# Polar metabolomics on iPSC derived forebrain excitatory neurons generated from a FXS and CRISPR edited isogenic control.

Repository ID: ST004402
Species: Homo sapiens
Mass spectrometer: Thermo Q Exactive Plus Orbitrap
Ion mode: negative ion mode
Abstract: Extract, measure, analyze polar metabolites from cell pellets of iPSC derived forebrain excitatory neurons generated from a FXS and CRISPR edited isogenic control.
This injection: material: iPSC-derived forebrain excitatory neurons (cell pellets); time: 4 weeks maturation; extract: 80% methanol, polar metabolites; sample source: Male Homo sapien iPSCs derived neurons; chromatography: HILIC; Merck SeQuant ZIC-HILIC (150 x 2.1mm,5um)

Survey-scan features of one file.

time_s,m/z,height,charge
486,264.101,5.9e4,-
486,244.084,5.8e4,-
486,231.088,5.8e4,-
486,177.041,5.7e4,-
486,226.109,5.5e4,-
486,269.116,5.4e4,-
486,300.120,5.2e4,-
486,239.068,5.2e4,-
486,187.073,5.1e4,-
486,201.089,5.0e4,-
486,100.003,5.0e4,-
486,108.044,5.0e4,-
486,310.078,4.9e4,-
486,115.014,4.8e4,-
486,220.084,4.7e4,-
486,126.030,4.6e4,-
486,79.029,4.6e4,-
486,229.073,4.6e4,-
486,180.077,4.5e4,-
486,249.089,4.5e4,-
486,281.116,4.3e4,-
486,295.097,4.3e4,1
486,238.085,4.2e4,-
486,215.068,4.2e4,-
486,234.099,4.1e4,-
486,115.050,4.1e4,-
486,253.121,3.9e4,-
486,227.068,3.8e4,-
486,181.051,3.8e4,-
486,242.068,3.7e4,-
486,164.057,3.6e4,-
486,256.085,3.6e4,-
486,273.111,3.5e4,-
486,271.131,3.5e4,-
486,252.089,3.4e4,-
486,296.127,3.4e4,-
486,329.061,3.3e4,-
486,268.096,3.2e4,-
486,141.066,3.2e4,-
486,235.074,3.1e4,-
488,292.017,1.1e5,-
488,165.091,8.8e4,-
488,146.965,8.1e4,-
488,329.139,5.3e4,-
488,412.143,5.2e4,-
488,375.154,4.6e4,-
488,151.039,3.9e4,-
488,460.168,5.9e4,1
489,188.020,7.7e4,-
489,158.030,3.5e4,-
489,75.027,3.3e4,-
489,292.067,3.3e4,-
489,199.133,3.2e4,-
489,139.006,3.0e4,-
489,242.080,8.0e4,-
491,197.021,1.2e5,-
491,139.984,6.4e4,-
491,152.001,6.4e4,-
491,196.072,4.2e4,-
491,424.154,4.2e4,1
491,293.085,4.0e4,-
491,226.048,3.7e4,-
491,318.096,1.9e5,1
491,256.096,1.4e5,-
491,271.091,8.1e4,-
492,179.055,2.1e5,-
492,366.109,1.0e5,-
492,387.165,9.6e4,1
492,215.039,8.6e4,-
492,143.034,6.6e4,-
492,190.017,6.1e4,-
492,123.901,4.8e4,-
492,212.065,3.7e4,-
492,283.103,4.6e4,-
493,310.115,2.1e5,1
493,71.013,1.1e5,-
493,242.052,8.3e4,-
493,307.115,6.8e4,-
493,341.150,4.9e4,1
493,250.021,4.0e4,-
493,213.186,3.7e4,-
495,310.126,6.6e4,1
495,154.946,4.6e4,-
495,211.097,4.5e4,-
495,349.162,3.3e4,-
496,113.023,2.0e5,-
496,286.102,1.2e5,1
496,94.037,4.5e4,-
496,83.013,3.2e4,-
498,131.090,1.0e5,-
498,116.927,9.3e4,-
498,96.976,8.7e4,-
498,100.984,7.4e4,-
498,79.029,5.0e4,-
498,320.095,4.7e4,-
499,346.056,1.2e5,1
499,203.020,1.0e5,-
499,125.023,4.4e4,-
499,201.089,4.2e4,-
499,190.062,3.6e4,-
501,239.140,1.3e5,-
501,205.017,4.2e4,-
501,136.014,3.6e4,-
501,126.030,3.5e4,-
501,466.165,3.4e4,-
501,117.045,3.3e4,-
501,254.015,3.1e4,-
502,131.045,1.3e5,-
502,319.027,1.2e5,-
502,117.074,6.6e4,-
502,96.044,3.2e4,-
502,335.095,1.0e5,-
503,322.113,1.0e5,-
503,145.117,6.9e4,-
503,103.039,3.5e4,-
504,627.222,4.0e4,-
504,293.062,3.5e4,1
505,142.998,2.2e5,-
505,115.003,1.4e5,-
505,194.038,1.3e5,-
505,208.985,8.4e4,-
505,84.044,7.4e4,-
505,329.078,4.9e4,1
505,212.057,4.6e4,-
505,94.040,3.9e4,-
505,119.043,3.5e4,-
505,314.117,2.0e5,-
505,649.217,3.6e4,1
506,173.008,1.5e5,-
506,319.078,8.9e4,-
506,475.148,7.7e4,1
506,296.086,7.0e4,-
506,201.019,6.1e4,-
506,77.968,5.4e4,-
506,460.110,4.5e4,1
506,125.006,4.1e4,-
506,337.089,4.0e4,-
506,253.057,3.3e4,-
507,643.199,4.1e4,1
508,146.058,2.1e5,-
508,481.165,1.6e5,1
508,101.071,1.5e5,-
508,79.956,1.2e5,-
508,459.170,1.0e5,-
508,174.016,9.0e4,-
508,830.155,7.0e4,-
508,271.004,6.9e4,-
508,356.150,6.5e4,1
508,266.089,3.2e4,-
509,163.024,1.0e5,-
509,218.067,6.7e4,-
509,72.992,6.5e4,-
509,227.104,4.6e4,-
509,189.041,3.9e4,-
509,361.087,3.1e4,-
509,257.078,3.0e4,-
510,664.108,3.7e4,-
511,117.020,1.1e5,-
511,196.062,9.9e4,-
511,199.062,7.5e4,-
511,115.014,6.1e4,-
511,143.035,5.7e4,-
511,176.082,4.9e4,-
511,212.057,4.7e4,-
511,84.019,4.5e4,-
511,122.054,3.3e4,-
512,265.021,7.6e4,-
512,126.030,3.8e4,-
512,108.032,3.7e4,-
512,126.019,3.6e4,-
514,205.073,7.8e4,-
514,98.035,5.5e4,-
514,137.046,4.7e4,-
514,201.089,4.6e4,-
514,153.030,4.2e4,-
514,187.097,3.6e4,-
514,122.071,3.4e4,-
514,115.050,3.1e4,-
514,164.065,3.1e4,-
515,170.045,1.4e5,-
515,207.036,1.1e5,-
515,119.060,1.0e5,-
515,152.046,8.9e4,-
515,120.019,8.6e4,-
515,135.030,7.8e4,-
515,107.037,6.8e4,-
515,165.077,6.3e4,-
515,115.029,5.1e4,-
515,197.083,5.0e4,-
515,218.104,4.9e4,-
515,117.045,4.6e4,-
515,144.019,4.6e4,-
515,110.071,4.5e4,-
515,187.081,4.4e4,-
515,123.030,4.1e4,-
515,219.088,3.9e4,-
515,149.035,3.4e4,-
515,149.054,3.3e4,-
515,509.161,3.4e4,1
516,101.023,2.1e5,-
